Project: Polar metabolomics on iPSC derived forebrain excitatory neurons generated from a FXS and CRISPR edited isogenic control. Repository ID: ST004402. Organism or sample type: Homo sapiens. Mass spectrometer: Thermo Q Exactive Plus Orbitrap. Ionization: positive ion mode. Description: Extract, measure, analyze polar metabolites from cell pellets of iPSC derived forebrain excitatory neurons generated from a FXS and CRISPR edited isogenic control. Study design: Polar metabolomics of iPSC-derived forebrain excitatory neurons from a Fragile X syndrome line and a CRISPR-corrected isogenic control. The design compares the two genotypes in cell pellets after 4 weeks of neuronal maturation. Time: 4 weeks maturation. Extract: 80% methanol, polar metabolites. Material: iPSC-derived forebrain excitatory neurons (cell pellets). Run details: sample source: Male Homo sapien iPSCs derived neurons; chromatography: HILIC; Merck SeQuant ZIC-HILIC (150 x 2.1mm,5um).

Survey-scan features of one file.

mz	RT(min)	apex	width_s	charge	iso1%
168.145	7.64	4.8e4	12	-	-
370.091	7.64	4.5e4	12	-	-
600.297	7.64	4.1e4	13	-	-
88.087	7.64	3.3e4	12	-	-
184.030	7.64	2.6e4	19	-	-
140.126	7.64	2.6e4	15	-	-
158.154	7.67	4.0e5	25	1	11
282.118	7.67	3.8e5	23	1	18
137.071	7.67	5.0e4	33	-	-
83.050	7.67	4.0e4	16	-	-
212.112	7.67	3.4e4	9	-	-
180.129	7.67	3.0e4	28	-	-
264.108	7.69	2.2e5	16	1	14
262.128	7.69	2.0e5	12	-	-
129.055	7.71	8.3e4	25	-	-
183.086	7.71	7.0e4	13	-	-
111.044	7.71	4.3e4	23	-	-
174.149	7.71	4.2e4	41	-	-
115.958	7.71	3.7e4	26	-	-
188.130	7.71	2.8e4	13	-	-
287.060	7.71	2.7e4	9	-	-
107.049	7.71	2.6e4	9	-	-
120.066	7.74	3.4e5	13	-	-
198.011	7.74	2.3e5	26	-	-
74.061	7.74	1.8e5	46	-	-
119.049	7.74	8.4e4	19	-	-
165.076	7.74	5.0e4	20	-	-
232.043	7.74	4.7e4	9	-	-
246.097	7.74	4.4e4	10	-	-
391.053	7.76	2.3e5	13	-	-
442.059	7.76	1.9e5	13	-	-
719.057	7.76	1.4e5	15	-	-
495.063	7.76	1.4e5	13	-	-
389.056	7.76	9.8e4	15	-	-
605.063	7.76	7.7e4	12	-	-
721.055	7.76	5.7e4	10	-	-
174.994	7.76	5.0e4	25	-	-
660.063	7.76	4.2e4	15	-	-
154.980	7.76	2.9e4	16	-	-
151.061	7.76	2.4e4	13	-	-
221.074	7.76	1.9e4	10	-	-
497.060	7.79	4.1e5	13	-	-
501.054	7.79	3.7e5	13	-	-
179.040	7.79	3.7e5	13	-	-
177.043	7.79	3.6e5	13	-	-
709.072	7.79	3.2e5	13	-	-
342.044	7.79	2.8e5	12	-	-
393.050	7.79	2.1e5	13	-	-
287.044	7.79	2.1e5	13	-	-
503.051	7.79	1.9e5	13	-	-
395.047	7.79	1.1e5	15	-	-
505.048	7.79	7.0e4	15	-	-
289.041	7.79	6.5e4	10	-	-
554.057	7.79	6.2e4	12	-	-
397.044	7.79	4.7e4	10	-	-
113.035	7.79	4.7e4	13	-	-
553.058	7.79	4.3e4	9	-	-
658.066	7.79	4.3e4	12	-	-
662.059	7.79	3.9e4	9	-	-
206.048	7.79	3.7e4	13	-	-
79.229	7.79	3.3e4	12	-	-
157.061	7.79	3.0e4	13	-	-
341.045	7.79	2.5e4	6	-	-
79.451	7.79	2.4e4	9	-	-
500.054	7.79	2.4e4	6	-	-
194.113	7.79	2.1e4	10	-	-
336.053	7.81	3.9e5	12	-	-
448.050	7.81	3.9e5	13	-	-
717.061	7.81	3.4e5	13	-	-
285.047	7.81	3.1e5	13	-	-
283.050	7.81	1.9e5	13	-	-
450.047	7.81	1.6e5	13	-	-
181.037	7.81	1.2e5	13	-	-
707.075	7.81	8.7e4	13	-	-
607.060	7.81	6.7e4	12	-	-
347.094	7.81	6.2e4	9	-	-
552.059	7.81	5.6e4	15	-	-
452.044	7.81	4.7e4	12	-	-
603.066	7.81	4.5e4	9	-	-
550.062	7.81	3.6e4	10	-	-
445.053	7.81	3.4e4	6	-	-
339.047	7.81	3.3e4	9	-	-
79.007	7.81	2.6e4	9	-	-
178.086	7.81	2.4e4	12	-	-
156.984	7.84	3.2e5	29	-	-
178.071	7.84	1.7e5	10	-	-
200.007	7.84	7.7e4	26	-	-
178.061	7.84	7.4e4	10	-	-
344.041	7.84	6.3e4	10	-	-
609.057	7.84	5.2e4	9	-	-
70.066	7.86	3.5e5	7	-	-
274.092	7.86	2.8e5	10	-	-
240.142	7.86	8.8e4	36	-	-
182.033	7.86	5.7e4	35	-	-
154.050	7.86	3.7e4	9	-	-
381.129	7.86	3.4e4	12	-	-
144.066	7.88	3.4e5	20	-	-
313.175	7.88	7.5e4	49	-	-
191.103	7.88	6.2e4	7	-	-
363.028	7.88	5.7e4	10	-	-
139.050	7.88	5.7e4	51	-	-
215.158	7.88	3.7e4	38	-	-
104.037	7.88	3.5e4	56	-	-
120.055	7.91	2.7e5	12	-	-
310.113	7.91	1.5e5	13	-	-
144.102	7.91	1.5e5	64	-	-
268.104	7.91	1.4e5	19	-	-
120.059	7.91	1.2e5	14	-	-
292.102	7.91	1.2e5	22	-	-
383.217	7.91	9.1e4	19	-	-
152.071	7.91	7.1e4	10	-	-
159.076	7.91	5.2e4	16	-	-
226.107	7.91	4.1e4	33	-	-
195.113	7.91	3.6e4	13	-	-
120.081	7.93	2.6e5	43	-	-
195.080	7.93	2.3e5	9	-	-
198.043	7.93	1.9e5	12	-	-
263.074	7.93	1.9e5	12	-	-
424.115	7.93	1.6e5	17	-	-
283.075	7.93	1.5e5	16	-	-
402.133	7.93	1.3e5	12	1	37
193.095	7.93	1.2e5	13	-	-
332.095	7.93	1.2e5	9	-	-
201.160	7.93	1.0e5	16	-	-
418.111	7.93	9.8e4	10	-	-
162.076	7.93	9.7e4	14	-	-
261.121	7.93	9.3e4	14	-	-
234.097	7.93	9.0e4	14	-	-
260.171	7.93	5.4e4	10	-	-
204.087	7.93	5.4e4	14	-	-
186.160	7.93	5.2e4	19	-	-
152.057	7.93	5.1e4	20	-	-
167.118	7.93	5.1e4	14	-	-
283.988	7.93	4.2e4	9	-	-
123.092	7.93	3.8e4	10	-	-
231.098	7.93	3.8e4	19	-	-
156.138	7.93	3.3e4	16	-	-
120.061	7.96	4.5e5	13	-	-
230.045	7.96	3.6e5	14	-	-
299.052	7.96	2.9e5	17	-	-
213.094	7.96	2.2e5	14	-	-
182.085	7.96	1.8e5	13	-	-
458.065	7.96	8.9e4	10	-	-
120.024	7.96	8.6e4	10	-	-
189.018	7.96	7.7e4	10	-	-
261.093	7.96	7.1e4	12	-	-
206.025	7.96	6.7e4	17	-	-
318.097	7.96	6.2e4	13	-	-
120.085	7.96	5.8e4	13	-	-
75.056	7.96	5.1e4	9	-	-
137.046	7.96	4.9e4	22	-	-
103.087	7.96	4.6e4	14	-	-
105.066	7.96	4.1e4	13	-	-
164.107	7.96	3.4e4	28	-	-
106.087	7.98	4.3e5	19	-	-
121.063	7.98	3.0e5	13	-	-
305.069	7.98	2.7e5	19	-	-
98.060	7.98	2.7e5	17	-	-
212.085	7.98	2.4e5	29	-	-
222.116	7.98	2.3e5	17	-	-
142.048	7.98	2.3e5	13	-	-
161.092	7.98	1.8e5	13	-	-
217.062	7.98	1.5e5	7	-	-
274.071	7.98	1.5e5	16	-	-
251.054	7.98	1.1e5	10	-	-
436.083	7.98	1.1e5	10	-	-
89.108	7.98	9.4e4	10	-	-
233.044	7.98	8.9e4	7	-	-
85.029	7.98	8.4e4	13	-	-
760.584	7.98	7.9e4	9	-	-
295.043	7.98	7.8e4	10	-	-
319.021	7.98	5.7e4	7	-	-
216.086	7.98	4.3e4	19	-	-
270.148	7.98	4.1e4	7	-	-
76.040	7.98	4.1e4	20	-	-
97.076	8.00	3.9e5	19	-	-
140.068	8.00	3.8e5	10	-	-
125.071	8.00	3.7e5	16	-	-
380.151	8.00	2.5e5	13	-	-
115.087	8.00	2.4e5	42	-	-
396.129	8.00	2.2e5	14	-	-
190.051	8.00	1.6e5	16	-	-
235.180	8.00	1.5e5	17	-	-
148.097	8.00	1.4e5	16	-	-
251.017	8.00	1.3e5	12	-	-
139.988	8.00	1.2e5	24	-	-
118.082	8.00	1.1e5	22	-	-
165.139	8.00	1.0e5	16	-	-
261.087	8.00	9.8e4	13	-	-
470.143	8.00	9.7e4	7	-	-
734.569	8.00	9.4e4	9	-	-
401.214	8.00	8.7e4	9	-	-
252.048	8.00	8.5e4	9	-	-
252.144	8.00	8.3e4	12	-	-
148.112	8.00	7.8e4	14	-	-
366.109	8.00	6.6e4	10	-	-
179.154	8.00	6.4e4	10	-	-
277.070	8.00	4.8e4	12	-	-
184.073	8.03	3.5e5	22	-	-
214.067	8.03	2.8e5	14	-	-
